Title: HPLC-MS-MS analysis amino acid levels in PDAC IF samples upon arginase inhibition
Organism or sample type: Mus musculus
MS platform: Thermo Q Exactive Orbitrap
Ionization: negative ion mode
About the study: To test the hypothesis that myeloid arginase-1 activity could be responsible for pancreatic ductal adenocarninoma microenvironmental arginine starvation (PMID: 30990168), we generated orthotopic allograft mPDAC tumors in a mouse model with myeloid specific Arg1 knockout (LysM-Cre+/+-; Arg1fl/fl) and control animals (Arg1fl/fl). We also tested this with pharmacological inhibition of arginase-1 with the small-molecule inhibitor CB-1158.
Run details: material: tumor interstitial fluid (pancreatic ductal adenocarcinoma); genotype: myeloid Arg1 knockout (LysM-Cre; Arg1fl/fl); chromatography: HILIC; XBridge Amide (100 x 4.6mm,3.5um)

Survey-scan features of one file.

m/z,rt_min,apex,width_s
263.1284,3.54,3.2e5,14
104.5834,3.54,2.0e5,11
117.9287,3.54,1.9e5,19
447.3336,3.54,1.6e5,10
129.0922,3.54,9.7e4,8
61.0166,3.54,8.1e4,15
417.5584,3.57,5.8e5,14
309.1530,3.57,5.3e5,10
233.1546,3.57,4.6e5,12
157.1235,3.57,4.6e5,18
261.1346,3.57,4.5e5,12
323.1688,3.57,4.5e5,12
314.0781,3.57,3.7e5,22
361.1887,3.57,3.4e5,8
60.0156,3.57,3.4e5,10
203.0021,3.57,3.2e5,19
437.2892,3.57,2.8e5,12
283.1372,3.57,2.7e5,21
389.5010,3.57,2.5e5,10
389.0867,3.57,2.3e5,11
367.3595,3.57,1.7e5,7
209.0855,3.57,1.6e5,6
301.1661,3.57,1.4e5,7
393.0694,3.57,1.2e5,10
275.1683,3.57,1.1e5,7
161.0457,3.57,1.1e5,15
145.0507,3.57,1.1e5,17
221.1549,3.57,8.8e4,8
321.0439,3.59,7.3e5,15
337.3116,3.59,6.2e5,11
417.5519,3.59,5.6e5,14
373.2958,3.59,5.1e5,14
413.1977,3.59,4.2e5,11
97.3246,3.59,4.1e5,11
396.3494,3.59,3.5e5,21
417.0857,3.59,3.3e5,17
418.2155,3.59,3.2e5,13
461.3481,3.59,3.1e5,11
456.2034,3.59,3.1e5,14
204.9812,3.59,2.8e5,15
